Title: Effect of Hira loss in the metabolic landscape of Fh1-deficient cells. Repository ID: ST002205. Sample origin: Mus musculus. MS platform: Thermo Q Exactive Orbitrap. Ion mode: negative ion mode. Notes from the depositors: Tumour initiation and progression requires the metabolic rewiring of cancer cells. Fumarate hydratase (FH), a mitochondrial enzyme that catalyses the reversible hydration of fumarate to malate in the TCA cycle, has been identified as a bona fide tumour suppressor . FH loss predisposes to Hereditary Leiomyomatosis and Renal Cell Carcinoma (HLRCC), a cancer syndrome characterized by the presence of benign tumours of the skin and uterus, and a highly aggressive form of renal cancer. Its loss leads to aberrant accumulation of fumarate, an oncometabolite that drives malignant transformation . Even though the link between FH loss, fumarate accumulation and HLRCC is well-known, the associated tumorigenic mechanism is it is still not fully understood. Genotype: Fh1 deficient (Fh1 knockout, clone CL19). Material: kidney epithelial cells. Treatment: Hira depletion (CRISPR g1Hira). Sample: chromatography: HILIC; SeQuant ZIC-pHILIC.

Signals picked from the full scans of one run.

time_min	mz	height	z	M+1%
10.80	71.014	1.6e5	-	-
10.80	133.028	1.4e5	-	-
10.80	219.165	8.5e4	-	-
10.80	268.740	8.5e4	-	-
10.80	270.099	7.9e4	-	-
10.82	266.742	8.5e4	-	-
10.82	222.792	7.6e4	-	-
10.84	88.040	1.0e6	-	-
10.84	209.013	7.2e5	-	-
10.84	115.004	6.9e5	-	-
10.84	114.020	3.0e5	-	-
10.84	291.084	1.5e5	-	-
10.86	143.035	4.3e5	-	-
10.86	95.962	1.6e5	-	-
10.86	272.055	1.5e5	-	-
10.86	124.122	1.0e5	-	-
10.86	329.031	8.2e4	-	-
10.88	74.024	2.3e5	-	-
10.90	99.022	8.2e4	-	-
10.90	244.071	8.1e4	-	-
10.90	672.209	7.6e4	-	-
10.92	138.020	8.0e5	1	10
10.92	349.121	3.5e5	-	-
10.92	489.144	3.3e5	1	22
10.92	125.900	2.9e5	-	-
10.92	365.125	2.2e5	-	-
10.92	187.025	1.5e5	-	-
10.92	576.214	1.2e5	-	-
10.92	211.134	1.1e5	-	-
10.92	322.037	1.0e5	-	-
10.92	229.060	1.0e5	-	-
10.92	210.077	9.1e4	-	-
10.92	213.017	8.1e4	-	-
10.94	174.041	8.9e5	1	8
10.94	226.049	5.0e5	-	-
10.94	343.092	4.3e5	1	12
10.94	427.126	3.6e5	1	15
10.94	154.037	1.9e5	-	-
10.94	196.073	1.6e5	-	-
10.94	221.150	8.7e4	-	-
10.95	152.012	9.9e5	-	-
10.95	200.070	3.5e5	-	-
10.95	95.962	1.6e5	-	-
10.95	138.980	1.5e5	-	-
10.95	242.081	1.5e5	-	-
10.95	98.974	1.2e5	-	-
10.95	145.124	1.0e5	-	-
10.97	228.065	7.2e5	-	-
10.97	548.193	3.2e5	1	19
10.97	731.258	7.9e4	-	-
10.99	280.036	7.6e5	1	7
10.99	382.551	3.7e5	2	26
11.01	449.108	1.2e5	-	-
11.01	240.144	1.2e5	-	-
11.01	180.952	1.0e5	-	-
11.03	283.106	2.1e5	-	-
11.03	296.039	2.1e5	-	-
11.03	766.110	1.4e5	1	20
11.03	238.128	1.1e5	-	-
11.03	181.015	9.5e4	-	-
11.03	423.031	8.9e4	-	-
11.03	144.976	8.0e4	-	-
11.05	104.035	7.7e5	-	-
11.05	166.023	9.5e4	-	-
11.05	461.114	8.0e4	-	-
11.07	173.009	5.1e5	-	-
11.07	189.077	1.1e5	-	-
11.07	444.200	7.5e4	-	-
11.09	103.999	8.5e5	-	-
11.09	239.113	1.1e5	-	-
11.11	284.099	3.8e5	-	-
11.11	159.030	3.3e5	-	-
11.11	215.093	1.3e5	-	-
11.11	199.002	1.0e5	-	-
11.11	135.030	9.7e4	-	-
11.11	171.030	8.6e4	-	-
11.11	172.001	7.6e4	-	-
11.13	125.900	2.1e5	-	-
11.13	545.190	1.9e5	-	-
11.13	88.988	1.8e5	-	-
11.13	386.183	1.1e5	-	-
11.13	308.099	9.1e4	-	-
11.15	190.018	9.1e5	-	-
11.15	242.052	6.3e5	-	-
11.15	243.028	3.4e5	-	-
11.15	370.082	2.1e5	-	-
11.15	369.122	2.0e5	-	-
11.15	169.850	2.0e5	-	-
11.15	298.115	1.7e5	-	-
11.15	155.002	1.4e5	-	-
11.15	418.173	1.2e5	-	-
11.15	170.102	1.0e5	-	-
11.15	473.240	9.9e4	-	-
11.17	269.090	5.8e5	1	15
11.17	329.125	4.5e5	1	22
11.17	167.997	4.3e5	-	-
11.17	141.020	4.1e5	-	-
11.17	280.104	4.0e5	-	-
11.17	74.991	1.6e5	-	-
11.17	184.109	1.2e5	-	-
